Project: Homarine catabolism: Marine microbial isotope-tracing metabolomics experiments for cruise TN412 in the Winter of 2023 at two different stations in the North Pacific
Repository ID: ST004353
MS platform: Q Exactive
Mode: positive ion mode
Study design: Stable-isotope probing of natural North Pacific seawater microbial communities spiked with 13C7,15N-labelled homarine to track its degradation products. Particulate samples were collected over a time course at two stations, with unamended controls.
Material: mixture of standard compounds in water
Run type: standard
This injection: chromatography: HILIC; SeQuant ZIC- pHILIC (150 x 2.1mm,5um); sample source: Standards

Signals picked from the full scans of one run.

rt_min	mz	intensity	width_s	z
8.66	277.128	2.7e4	6	-
8.66	155.107	2.2e4	9	-
8.68	196.097	9.3e4	13	-
8.68	126.092	4.1e4	28	-
8.68	159.031	3.7e4	27	-
8.68	210.022	3.4e4	13	-
8.70	199.169	4.7e4	54	-
8.70	357.099	3.7e4	9	-
8.71	129.066	2.6e4	6	-
8.73	167.067	3.0e4	29	-
8.74	190.083	6.1e4	21	-
8.74	124.004	3.1e4	14	-
8.74	243.593	3.0e4	6	-
8.74	150.092	2.3e4	10	-
8.76	97.089	3.8e4	40	-
8.76	236.113	3.5e4	11	-
8.76	183.161	2.9e4	18	-
8.76	117.103	2.8e4	23	-
8.77	313.144	4.0e4	32	-
8.77	73.533	3.2e4	7	-
8.77	156.991	2.6e4	18	-
8.77	213.160	2.2e4	6	-
8.77	173.129	2.2e4	13	-
8.79	274.057	1.1e5	43	-
8.79	341.104	9.9e4	33	-
8.79	128.954	4.6e4	34	-
8.79	396.037	3.4e4	26	-
8.79	343.296	3.3e4	23	-
8.79	381.118	3.2e4	9	-
8.79	135.102	3.1e4	28	-
8.79	142.055	3.1e4	31	-
8.79	357.099	3.0e4	13	-
8.79	122.072	2.7e4	33	-
8.79	126.055	2.5e4	15	-
8.79	154.086	2.5e4	15	-
8.80	96.045	3.6e4	27	-
8.80	98.985	3.4e4	21	-
8.80	144.066	3.2e4	14	-
8.80	88.040	3.1e4	27	-
8.80	228.123	3.1e4	23	-
8.80	103.956	2.7e4	11	-
8.82	163.076	3.3e4	14	-
8.82	112.421	3.1e4	10	-
8.82	129.066	2.2e4	6	-
8.84	88.051	3.5e4	19	-
8.84	149.064	3.1e4	20	-
8.84	98.061	3.0e4	20	-
8.84	149.060	2.5e4	9	-
8.85	216.096	4.7e4	26	-
8.85	101.072	2.6e4	9	-
8.85	176.093	2.3e4	15	-
8.85	163.033	2.3e4	9	-
8.87	94.546	7.4e4	47	-
8.87	170.129	3.1e4	8	-
8.87	226.108	2.9e4	18	-
8.88	185.077	5.0e4	25	-
8.88	298.097	3.5e4	31	-
8.88	109.076	3.1e4	9	-
8.88	112.025	2.5e4	10	-
8.90	392.288	5.7e4	12	-
8.90	338.056	4.0e4	39	-
8.90	143.030	2.7e4	8	-
8.90	101.060	2.6e4	24	-
8.90	166.071	2.6e4	8	-
8.91	332.048	3.5e4	21	-
8.91	170.027	2.8e4	5	-
8.93	120.973	6.2e4	37	-
8.93	115.095	3.2e4	26	-
8.95	245.096	4.2e4	7	-
8.95	259.008	3.6e4	24	-
8.96	226.053	3.5e4	19	-
8.96	108.081	3.2e4	20	-
8.96	168.044	2.8e4	4	-
8.96	492.324	2.6e4	8	-
8.98	70.066	6.0e4	7	-
8.98	318.112	5.0e4	36	-
8.98	126.042	4.5e4	24	-
8.98	101.026	4.5e4	8	-
8.98	221.084	3.7e4	11	-
8.98	159.077	3.4e4	6	-
8.98	250.129	3.0e4	8	-
8.98	162.076	2.8e4	6	-
8.98	169.122	2.4e4	15	-
8.99	111.092	4.0e4	14	-
8.99	222.113	3.5e4	8	-
8.99	103.993	2.7e4	5	-
8.99	219.048	2.4e4	9	-
9.01	457.115	9.4e4	8	-
9.01	239.985	3.0e4	23	-
9.01	219.990	2.3e4	13	-
9.04	412.104	1.1e5	11	-
9.06	208.093	1.2e5	9	-
9.06	111.805	4.1e4	62	-
9.06	64.017	3.9e4	22	-
9.07	158.015	6.2e4	28	-
9.07	116.107	5.1e4	30	-
9.07	103.796	4.8e4	7	-
9.07	323.217	4.8e4	13	-
9.07	241.019	4.7e4	10	-
9.07	104.347	4.3e4	6	-
9.09	222.097	9.5e4	37	-
9.09	125.108	9.2e4	75	-
9.09	140.004	8.1e4	26	-
9.10	125.045	5.7e4	16	-
9.12	62.019	1.1e5	6	-
9.12	215.088	6.1e4	8	-
9.13	333.082	5.7e4	35	-
9.15	97.040	1.3e5	12	-
9.15	75.101	1.0e5	6	-
9.15	61.011	9.7e4	13	-
9.15	84.012	9.5e4	38	-
9.15	124.038	8.8e4	5	-
9.15	103.022	8.5e4	6	-
9.15	121.378	7.4e4	8	-
9.16	162.104	1.4e5	9	-
9.16	227.158	7.7e4	17	-
9.18	82.538	1.4e5	26	-
9.18	237.988	8.6e4	22	-
9.19	313.001	7.6e4	25	-
9.21	142.086	7.9e4	16	-
9.22	94.053	8.5e4	5	-
9.24	159.573	1.5e5	9	-
9.24	80.050	1.3e5	11	-
9.24	139.477	1.2e5	11	-
9.24	138.626	1.1e5	11	-
9.24	82.066	7.3e4	15	-
9.25	213.094	9.7e4	17	-
9.25	240.142	7.5e4	27	-
9.25	160.247	5.6e4	7	-
9.27	112.087	7.6e4	13	-
9.27	284.197	6.0e4	10	-
9.29	96.081	9.9e4	17	-
9.29	95.044	8.8e4	11	-
9.29	400.244	6.1e4	10	-
9.30	445.165	6.7e4	5	-
9.30	199.170	5.8e4	21	-
9.32	143.049	1.2e5	56	-
9.32	113.060	1.1e5	14	-
9.32	94.546	8.1e4	23	-
9.32	73.533	5.3e4	15	-
9.33	131.084	1.3e5	12	-
9.33	257.153	1.2e5	10	-
9.33	95.050	9.0e4	27	-
9.33	211.093	7.4e4	12	-
9.33	324.077	7.2e4	24	-
9.33	232.041	5.9e4	4	-
9.33	215.088	4.9e4	11	-
9.33	152.047	4.7e4	48	-
9.33	256.166	4.1e4	22	-
9.35	74.024	1.2e5	8	-
9.35	275.135	1.0e5	7	-
9.35	292.139	9.7e4	20	-
9.35	112.076	8.6e4	12	-
9.35	140.004	7.1e4	8	-
9.35	398.078	7.0e4	10	-
9.35	125.108	5.8e4	29	-
9.35	315.159	5.2e4	5	-
9.35	91.042	4.0e4	30	-
9.35	165.114	3.6e4	39	-
9.36	509.146	1.1e5	8	-
9.36	235.081	6.7e4	7	-
9.36	128.107	6.6e4	36	-
9.36	67.055	6.2e4	9	-
9.36	252.119	4.8e4	6	-
9.36	163.076	3.4e4	34	-
9.38	114.128	4.2e4	14	-
9.38	60.058	3.1e4	8	-
9.39	87.092	6.1e4	25	-
9.39	89.108	4.0e4	86	-
9.39	291.066	3.7e4	9	-
9.41	366.176	5.8e4	14	-
9.41	112.062	4.9e4	20	-
9.41	219.048	4.3e4	16	-
9.41	111.805	4.1e4	34	-
9.41	192.088	4.1e4	9	-
9.41	112.421	3.3e4	17	-
9.41	226.021	3.1e4	5	-
9.41	176.093	3.0e4	53	-
9.42	210.059	8.7e4	31	-
9.42	236.112	4.6e4	10	-
9.42	383.218	4.2e4	16	-
9.42	159.121	3.4e4	13	-
9.45	184.956	5.2e4	9	-
9.47	357.099	2.8e4	13	-
9.47	244.945	2.8e4	5	-
9.47	242.947	2.4e4	6	-
9.48	227.981	8.6e4	8	-
9.48	186.954	5.6e4	8	-
9.48	336.326	5.6e4	16	-
9.48	383.400	5.4e4	50	-
9.48	140.082	4.7e4	14	-
9.48	355.934	3.3e4	31	-
9.48	112.051	3.2e4	5	-
9.50	225.983	8.2e4	9	-
9.50	259.148	5.3e4	57	-
9.50	100.040	4.6e4	28	-
9.50	355.368	3.1e4	16	-
9.51	274.274	4.3e4	58	-
9.51	195.123	2.8e4	11	-
9.51	304.248	2.6e4	8	-
9.53	106.087	1.1e5	81	-
9.53	341.104	1.0e5	23	-
9.53	399.109	5.3e4	17	-
9.53	118.035	3.8e4	26	-
9.55	290.269	3.3e4	11	-
9.55	109.102	3.1e4	17	-
9.56	105.045	4.0e4	56	-
9.58	171.065	9.8e4	20	-
9.58	177.055	5.0e4	47	-
9.58	349.161	4.5e4	12	-
9.58	394.171	4.3e4	16	-
9.58	226.180	3.2e4	23	-
9.58	115.076	2.9e4	6	-
9.58	340.349	2.9e4	14	-
9.58	492.324	2.6e4	8	-
9.59	265.177	3.2e4	30	-
9.59	343.295	3.1e4	12	-
9.59	96.045	2.9e4	8	-
9.59	117.103	2.9e4	8	-
9.59	200.042	2.6e4	9	-
9.61	101.071	3.5e4	12	-
9.61	124.004	3.3e4	11	-
9.61	270.012	2.3e4	4	-
9.62	117.067	5.9e4	6	-
9.62	352.160	4.0e4	13	-
9.62	115.095	3.0e4	50	-
9.62	170.027	2.6e4	6	-
9.62	91.543	2.3e4	10	-
9.64	103.039	1.0e5	15	-
9.64	94.546	8.1e4	12	-
9.64	101.026	5.2e4	25	-
9.64	313.089	5.1e4	20	-
9.64	123.007	3.6e4	50	-
9.64	128.071	3.3e4	21	-
9.65	122.081	1.1e5	13	-
9.65	161.096	4.9e4	51	-
9.65	125.020	3.8e4	16	-
9.65	273.074	3.1e4	4	-
9.67	284.295	5.9e4	33	-
9.67	291.108	2.8e4	11	-
9.68	235.118	7.3e4	13	-
9.68	234.134	6.9e4	17	-
9.68	406.171	6.3e4	9	-
9.68	60.058	3.1e4	16	-
9.68	73.533	3.0e4	6	-
9.68	153.139	3.0e4	20	-
9.68	218.025	2.7e4	6	-
9.70	117.068	1.5e5	8	-
9.70	257.100	1.5e5	13	-
9.70	367.055	9.4e4	12	-
9.70	157.097	7.7e4	12	-
9.70	338.181	6.1e4	14	-
9.70	242.020	3.0e4	12	-
9.70	164.136	2.3e4	8	-
9.71	481.115	1.3e5	8	-
9.71	278.084	7.2e4	8	-
9.71	350.181	7.0e4	8	-
9.71	327.159	6.6e4	9	-
9.71	98.061	4.9e4	15	-
9.71	117.102	2.6e4	10	-
9.71	329.153	2.5e4	6	-
9.73	277.050	4.4e4	10	-
9.73	135.102	4.3e4	10	-
9.73	234.186	3.7e4	28	-
9.73	68.050	3.6e4	14	-
9.73	166.050	3.3e4	20	-
9.73	166.098	3.2e4	28	-
9.74	91.030	7.7e4	27	-
9.74	219.059	6.1e4	11	-
9.74	261.120	4.4e4	9	-
9.74	176.128	3.7e4	15	-
9.74	122.097	3.4e4	27	-
9.74	107.071	3.1e4	31	-
9.74	349.128	3.1e4	5	-
9.74	170.027	2.4e4	7	-
9.74	284.099	2.4e4	6	-
9.76	117.055	5.2e4	21	-
9.76	102.128	4.9e4	46	-
9.77	145.086	1.5e5	17	-
9.77	142.002	4.0e4	29	-
9.77	162.076	2.6e4	7	-
9.79	94.546	7.8e4	10	-
9.79	223.987	5.2e4	55	-
9.79	276.093	5.0e4	50	-
9.79	313.143	4.4e4	57	-
9.79	124.004	4.1e4	26	-
9.79	257.267	2.9e4	28	-
9.79	414.981	2.7e4	11	-
9.79	340.348	2.6e4	7	-
9.79	83.018	2.3e4	5	-
9.81	95.050	8.0e4	10	-
9.81	158.081	2.7e4	8	-
9.81	88.051	2.7e4	25	-
9.81	150.027	2.6e4	28	-
9.81	171.138	2.4e4	15	-
9.81	141.005	2.4e4	5	-
9.82	183.161	4.8e4	56	-
9.82	259.008	4.2e4	27	-
9.82	199.181	2.9e4	32	-
9.82	167.047	2.6e4	6	-
9.82	216.006	2.3e4	17	-
9.85	399.109	4.1e4	22	-
9.85	140.107	3.4e4	11	-
9.85	310.310	2.6e4	9	-
9.85	230.248	2.4e4	6	-
9.87	160.013	2.9e4	10	-
9.87	208.093	2.5e4	7	-
9.87	236.074	2.5e4	6	-
9.87	109.102	2.4e4	11	-
9.87	186.944	2.4e4	6	-
9.87	224.128	2.3e4	6	-
9.88	238.988	4.2e4	26	-
9.90	95.050	1.1e5	6	-
9.90	168.069	4.0e4	28	-
9.90	158.093	2.9e4	7	-
9.90	201.039	2.8e4	15	-
9.90	437.997	2.8e4	10	-
9.91	226.053	4.6e4	20	-
9.91	140.082	3.1e4	11	-
9.91	101.071	2.8e4	31	-
9.93	101.026	5.0e4	10	-
9.93	167.068	3.0e4	26	-
9.93	156.991	2.7e4	11	-
9.94	127.095	9.2e4	11	-
9.94	97.040	3.7e4	10	-
9.94	343.296	2.8e4	13	-
9.94	219.048	2.6e4	16	-
9.96	439.104	4.1e4	9	-
9.96	97.077	2.8e4	24	-
9.97	112.076	6.0e4	10	-
9.97	398.090	4.6e4	5	-
9.97	310.110	3.8e4	14	-
9.97	251.085	3.6e4	8	-
9.97	60.058	3.4e4	6	-
9.97	314.001	3.2e4	16	-
9.97	103.055	3.0e4	7	-
9.97	172.097	3.0e4	19	-
9.97	329.280	2.9e4	17	-
9.97	141.005	2.7e4	12	-
9.97	195.123	2.4e4	17	-
9.97	304.248	2.4e4	17	-
9.99	250.051	1.2e5	12	-
9.99	180.160	5.5e4	22	-
9.99	147.113	4.3e4	8	-
9.99	188.450	3.2e4	5	-
10.00	257.153	8.6e4	29	-
10.00	245.077	8.5e4	11	-
10.00	121.065	6.7e4	11	-
10.00	432.062	5.3e4	10	-
10.00	400.211	4.0e4	11	-
10.00	254.117	3.8e4	9	-
10.00	327.130	3.6e4	9	-
10.00	343.061	3.5e4	13	-
10.00	315.159	3.4e4	10	-
10.00	163.076	3.3e4	17	-
10.00	226.180	2.8e4	18	-
10.00	266.123	2.8e4	6	-
10.02	285.070	5.9e4	15	-
10.02	377.240	5.4e4	9	-
10.02	73.533	5.2e4	10	-
10.02	247.177	5.2e4	9	-
10.02	110.072	4.6e4	33	-
10.02	344.094	4.5e4	12	-
10.02	244.043	2.9e4	9	-
10.02	137.060	2.5e4	5	-
10.02	171.138	2.4e4	9	-
10.03	94.547	5.5e4	6	-
10.03	253.122	3.3e4	10	-
10.03	167.047	3.2e4	16	-
10.03	97.065	2.4e4	13	-
10.05	137.079	1.1e5	11	-
10.05	235.081	3.4e4	9	-
10.05	106.066	2.5e4	14	-
10.07	112.062	3.8e4	21	-
10.07	245.096	3.4e4	15	-
10.07	195.088	2.7e4	11	-
10.08	150.027	3.3e4	16	-
10.08	355.369	2.8e4	10	-
10.08	192.087	2.6e4	11	-
10.10	114.055	4.4e4	9	-
10.11	236.113	5.0e4	15	-
10.11	271.008	2.8e4	5	-
10.13	295.114	6.2e4	9	-
10.13	174.076	3.7e4	5	-
10.13	317.096	2.3e4	6	-
10.14	140.107	3.6e4	14	-
10.14	129.066	2.9e4	15	-
10.14	131.071	2.6e4	10	-
10.16	216.006	3.4e4	19	-
10.16	125.020	3.1e4	25	-
10.16	113.071	2.8e4	11	-
10.16	96.045	2.7e4	28	-
10.16	83.537	2.6e4	9	-
10.19	187.144	3.4e4	54	-
10.19	141.114	2.5e4	7	-
10.19	195.123	2.5e4	6	-
10.19	266.084	2.4e4	9	-
10.20	118.123	3.4e4	9	-
10.20	338.056	2.6e4	15	-
10.22	314.002	3.7e4	11	-
